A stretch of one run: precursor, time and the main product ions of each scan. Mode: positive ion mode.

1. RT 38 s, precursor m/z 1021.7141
101.0032 [298], 428.1078 [72], 436.7805 [40], 528.4986 [201], 546.5909 [242], 561.8840 [234], 600.8348 [40], 665.2917 [403], 700.5782 [322], 709.6841 [258], 735.6155 [113], 766.6506 [185], 770.5240 [266], 772.6248 [193], 778.9609 [153], 784.7095 [354], 801.8848 [274], 837.5765 [234], 837.6169 [242], 847.6636 [330], 921.9929 [242], 943.9969 [999], 944.2927 [201], 944.9720 [201], 945.1063 [89], 946.0285 [258], 1011.9234 [193]

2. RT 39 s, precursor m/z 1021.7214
101.0032 [152], 309.1027 [56], 491.0158 [52], 492.2028 [76], 498.0441 [132], 607.8022 [108], 643.1287 [92], 690.8409 [104], 701.7065 [136], 745.6688 [144], 750.1210 [60], 763.6562 [100], 789.9930 [128], 834.1132 [40], 884.8528 [52], 936.5482 [92], 942.2151 [168], 943.9798 [999], 944.9844 [276], 945.6026 [68], 945.9882 [176], 948.3403 [56], 949.5603 [40], 963.2551 [56], 1007.9584 [64]

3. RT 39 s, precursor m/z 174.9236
116.0038 [802], 121.9274 [76], 130.0081 [545], 138.9527 [999], 153.9085 [439], 158.9591 [818]

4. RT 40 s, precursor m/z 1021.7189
101.0013 [135], 337.2395 [116], 375.2296 [264], 468.8419 [178], 666.0728 [215], 750.1757 [215], 789.9875 [116], 830.5936 [196], 843.7228 [86], 848.6207 [215], 870.9421 [251], 941.3174 [313], 943.9889 [999], 944.3546 [190], 944.9973 [98], 946.0189 [123], 990.6508 [116], 1003.9753 [153]

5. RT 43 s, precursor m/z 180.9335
101.0013 [999], 101.9938 [530], 103.0013 [387], 140.9942 [571], 153.0210 [326]

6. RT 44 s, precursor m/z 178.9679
98.0528 [255], 100.0713 [571], 101.0025 [999], 108.9900 [459], 109.9917 [102], 116.0102 [510], 131.0016 [489], 133.9751 [500]

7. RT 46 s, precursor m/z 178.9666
101.0016 [999], 101.1273 [113], 121.9692 [263], 148.0712 [330], 176.9881 [233]

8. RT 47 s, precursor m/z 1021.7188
108.0798 [329], 385.3126 [277], 401.0222 [180], 509.0575 [58], 519.9824 [284], 541.7538 [316], 555.1210 [161], 619.6801 [187], 635.6004 [200], 656.6501 [180], 736.1292 [129], 770.6629 [245], 771.7683 [148], 789.8031 [232], 793.6392 [97], 801.6378 [239], 871.9117 [193], 898.1344 [103], 928.1743 [71], 943.7433 [168], 943.9840 [999], 944.1163 [193], 944.9897 [561], 946.9254 [142], 947.1213 [155], 950.6772 [155], 1001.9649 [84]

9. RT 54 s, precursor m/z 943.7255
101.0052 [999], 115.0347 [634], 292.9130 [422], 327.3928 [96], 393.0706 [615], 446.2736 [96], 493.9527 [596], 499.7731 [480], 502.8880 [538], 525.9579 [615], 556.7489 [596], 561.1342 [288], 574.0167 [538], 629.0388 [999], 647.6536 [327], 672.6220 [691], 712.8318 [538], 772.0220 [538], 814.6556 [557], 865.3063 [365], 888.5564 [807], 897.5194 [653], 921.9750 [672], 929.8539 [615], 933.0489 [288], 933.4806 [250]

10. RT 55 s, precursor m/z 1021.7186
133.9843 [448], 149.0099 [370], 152.9520 [310], 257.0349 [319], 477.9961 [250], 509.9601 [284], 520.7675 [233], 526.4465 [233], 607.5665 [190], 619.1992 [233], 622.8893 [164], 646.6563 [121], 660.7770 [258], 681.8101 [241], 723.6382 [482], 735.7346 [284], 783.6675 [164], 799.0584 [250], 878.6766 [353], 939.9619 [319], 941.7872 [198], 943.4554 [233], 943.9849 [999], 945.0107 [413], 946.0369 [250]

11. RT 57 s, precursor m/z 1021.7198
107.9659 [168], 195.8237 [53], 208.9137 [536], 498.8082 [368], 601.8941 [305], 615.6978 [137], 619.1744 [53], 630.0776 [221], 639.2882 [400], 674.5385 [442], 736.4689 [610], 793.7339 [252], 875.6174 [168], 892.6489 [284], 922.0234 [337], 934.6060 [263], 940.7736 [53], 943.9882 [999], 944.9802 [305], 945.0344 [315], 947.0043 [242], 949.5416 [137], 986.0077 [126], 994.3120 [53]

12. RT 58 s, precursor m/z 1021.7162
96.9248 [216], 100.9972 [252], 250.1921 [221], 472.8019 [226], 492.9139 [131], 536.0292 [163], 545.1219 [168], 571.6923 [137], 586.9733 [95], 679.3076 [216], 697.3741 [168], 711.7697 [137], 745.9567 [110], 777.9340 [110], 843.5203 [263], 896.4646 [195], 926.9628 [105], 941.6469 [121], 943.9927 [999], 944.0669 [131], 944.6602 [116], 944.9901 [279], 945.6392 [126], 946.8759 [142], 1003.9498 [131]

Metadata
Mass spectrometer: maXis
Material: natural product library compound MLS001158712
Run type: standard
Method: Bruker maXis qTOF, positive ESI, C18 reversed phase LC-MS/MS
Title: NIH Natural Products Library
